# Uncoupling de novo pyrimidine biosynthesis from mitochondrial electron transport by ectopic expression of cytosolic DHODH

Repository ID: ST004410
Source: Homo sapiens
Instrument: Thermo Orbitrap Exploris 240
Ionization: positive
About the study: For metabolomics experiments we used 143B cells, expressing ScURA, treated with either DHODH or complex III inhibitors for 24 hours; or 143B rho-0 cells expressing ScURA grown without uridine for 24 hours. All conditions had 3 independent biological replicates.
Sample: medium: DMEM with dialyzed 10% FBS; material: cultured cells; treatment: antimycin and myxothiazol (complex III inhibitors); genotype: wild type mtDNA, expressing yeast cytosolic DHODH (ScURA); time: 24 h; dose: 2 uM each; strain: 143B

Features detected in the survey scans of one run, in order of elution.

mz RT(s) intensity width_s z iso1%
746.099 581 2.1e5 11 1 24
288.979 581 6.4e4 31 - -
467.997 582 1.7e5 9 - -
218.984 582 1.0e5 28 - -
146.165 582 8.8e4 25 - -
330.073 583 9.0e4 31 - -
299.085 583 8.0e4 8 - -
237.955 583 7.2e4 31 - -
277.103 584 4.4e5 8 1 13
659.594 584 1.4e5 5 - -
338.886 584 7.3e4 23 - -
262.897 584 6.9e4 10 - -
489.979 584 6.8e4 8 - -
262.907 585 2.7e5 25 - -
857.270 585 1.9e5 40 - -
857.671 585 1.4e5 23 - -
819.047 585 1.1e5 26 - -
259.092 585 8.9e4 9 - -
621.068 585 7.5e4 24 - -
382.866 585 6.1e4 24 - -
590.090 586 1.6e5 9 - -
355.019 586 7.2e4 7 - -
220.935 587 2.0e5 21 - -
744.680 587 1.6e5 14 - -
744.863 587 1.2e5 29 - -
164.930 587 1.2e5 20 - -
318.912 587 8.0e4 24 - -
714.560 588 1.1e6 51 - -
659.748 588 2.5e5 16 - -
744.771 589 1.8e5 19 - -
659.671 589 1.4e5 41 - -
285.069 589 1.0e5 9 - -
390.017 589 6.5e4 5 - -
263.087 590 4.1e5 8 1 11
270.058 591 8.7e5 8 1 10
779.246 591 1.5e5 27 - -
245.077 591 1.2e5 9 - -
286.032 591 1.0e5 8 - -
660.057 591 9.9e4 10 - -
236.998 591 8.4e4 7 - -
249.072 592 9.4e5 8 1 8
289.981 592 3.2e5 12 - -
271.054 592 2.5e5 8 - -
351.140 592 1.5e5 8 - -
387.957 592 1.1e5 8 - -
857.771 592 9.3e4 15 - -
331.007 592 9.1e4 12 - -
660.134 592 7.9e4 24 - -
290.978 592 7.4e4 9 - -
714.977 593 6.2e5 52 - -
230.066 593 5.6e5 8 1 10
659.902 593 1.8e5 29 - -
659.980 593 1.3e5 10 - -
212.055 593 1.1e5 8 - -
215.016 593 7.4e4 9 - -
780.157 593 7.4e4 6 - -
212.102 593 6.8e4 27 - -
714.476 594 6.0e5 56 3 190
779.337 594 4.0e5 26 - -
528.940 594 3.7e5 15 - -
779.975 594 2.0e5 14 - -
203.150 594 2.0e5 12 - -
291.976 594 1.3e5 11 - -
604.922 594 8.3e4 15 - -
715.311 594 7.7e4 28 - -
818.847 594 7.3e4 11 - -
733.041 594 7.0e4 6 - -
620.900 594 6.4e4 11 - -
713.225 594 6.2e4 8 - -
779.793 595 4.6e5 41 - -
779.884 595 3.1e5 33 - -
857.370 595 2.0e5 56 - -
563.949 595 1.3e5 13 - -
819.148 595 1.2e5 7 - -
705.223 595 7.4e4 8 - -
779.610 596 7.1e5 55 - -
779.519 596 6.9e5 45 - -
660.940 596 2.0e5 11 - -
857.571 596 1.9e5 28 - -
530.034 596 1.4e5 12 - -
523.972 596 1.4e5 11 - -
744.954 596 1.2e5 18 - -
682.923 596 1.2e5 13 - -
557.922 596 1.1e5 11 1 52
213.095 596 8.5e4 35 - -
522.933 596 7.8e4 13 - -
212.088 596 7.6e4 27 - -
364.203 596 5.9e4 10 - -
714.894 596 9.0e5 44 - -
779.428 596 5.5e5 49 - -
714.393 596 3.5e5 43 - -
857.471 596 1.9e5 22 - -
474.991 596 1.7e5 10 - -
547.972 596 1.1e5 11 - -
97.028 596 1.1e5 11 - -
524.956 596 9.1e4 13 - -
492.018 596 8.8e4 10 - -
745.045 596 8.6e4 21 - -
742.990 596 6.7e4 7 - -
496.973 596 6.1e4 10 - -
744.589 597 2.0e5 13 - -
744.498 597 9.8e4 39 - -
778.028 597 8.3e4 8 - -
599.979 597 7.5e4 10 - -
277.032 598 6.1e5 10 1 6
294.058 598 1.9e5 8 - -
322.090 598 1.6e5 8 - -
782.984 598 9.8e4 10 - -
688.055 598 8.5e4 9 - -
744.407 598 8.5e4 12 - -
434.985 598 6.8e4 10 - -
780.248 598 6.7e4 7 - -
553.057 598 6.2e4 7 - -
575.038 598 6.0e4 7 - -
582.920 598 5.9e4 10 - -
299.014 599 8.1e5 11 1 7
418.963 599 1.5e5 9 - -
779.155 599 7.2e4 24 - -
626.905 599 6.1e4 14 - -
779.701 600 6.1e5 47 - -
780.066 600 1.7e5 14 - -
714.309 600 1.0e5 33 - -
833.281 600 8.0e4 16 - -
777.795 600 7.0e4 13 - -
142.939 601 2.1e5 13 - -
857.170 601 1.5e5 24 - -
262.888 601 1.2e5 9 - -
818.947 601 8.3e4 17 - -
444.032 602 1.0e6 12 1 10
474.978 602 6.3e4 13 - -
466.014 603 2.2e5 10 - -
212.090 603 6.4e4 9 - -
310.009 604 9.5e4 9 - -
318.903 604 7.2e4 12 - -
164.920 604 5.9e4 14 - -
262.897 605 6.8e4 8 - -
243.026 608 9.7e4 10 - -
628.067 609 8.8e4 11 - -
842.203 609 7.1e4 15 - -
516.967 610 7.1e4 13 - -
833.065 610 6.8e4 17 - -
659.825 611 1.8e5 11 - -
505.961 611 1.8e5 12 - -
112.050 611 6.3e4 13 - -
505.974 612 7.3e5 12 1 11
606.085 612 3.6e5 10 1 19
659.956 612 1.1e5 11 - -
185.630 612 6.6e4 14 - -
362.985 612 2.6e5 17 - -
322.993 612 2.4e5 13 - -
527.956 612 1.9e5 12 - -
384.967 612 1.8e5 14 - -
681.939 612 8.0e4 10 - -
841.535 612 6.9e4 8 - -
369.250 613 6.8e5 14 1 18
538.949 613 6.0e4 18 - -
185.128 614 3.1e5 13 - -
341.003 614 3.0e5 15 - -
715.228 614 1.2e5 8 - -
164.128 615 6.0e4 16 - -
371.014 616 1.0e5 12 - -
660.134 616 6.6e4 11 - -
189.160 618 5.4e5 12 1 10
357.250 618 7.5e4 14 - -
306.093 619 2.4e5 8 - -
353.003 619 1.0e5 10 - -
788.811 619 7.9e4 8 - -
266.967 619 7.2e4 20 - -
328.075 620 9.1e4 9 - -
392.996 620 6.2e4 10 - -
236.957 621 8.7e4 34 - -
434.985 621 8.4e4 9 - -
424.102 622 1.2e5 9 - -
262.907 623 1.8e5 23 - -
142.948 624 2.8e5 30 - -
146.165 627 1.9e5 15 - -
243.158 627 1.4e5 13 2 26
164.930 628 2.0e5 21 - -
383.014 628 7.7e4 12 - -
401.025 628 6.8e4 10 - -
340.894 629 9.9e4 18 - -
318.912 629 8.2e4 20 - -
237.955 629 6.1e4 30 - -
789.146 631 7.4e4 11 - -
212.090 634 7.3e4 9 - -
625.006 635 2.2e5 13 1 20
739.574 635 1.2e5 11 - -
789.079 635 9.3e4 16 - -
284.197 636 5.2e5 292 1 18
596.945 636 1.8e5 14 1 62
788.945 636 1.1e5 12 - -
626.100 636 9.7e4 10 - -
779.974 636 9.6e4 9 - -
739.636 636 7.4e4 34 - -
778.988 636 6.0e4 11 - -
603.024 637 7.5e5 11 1 19
563.978 637 2.3e5 12 1 27
422.036 637 2.2e5 11 - -
721.946 637 1.0e5 15 - -
845.298 637 9.8e4 9 - -
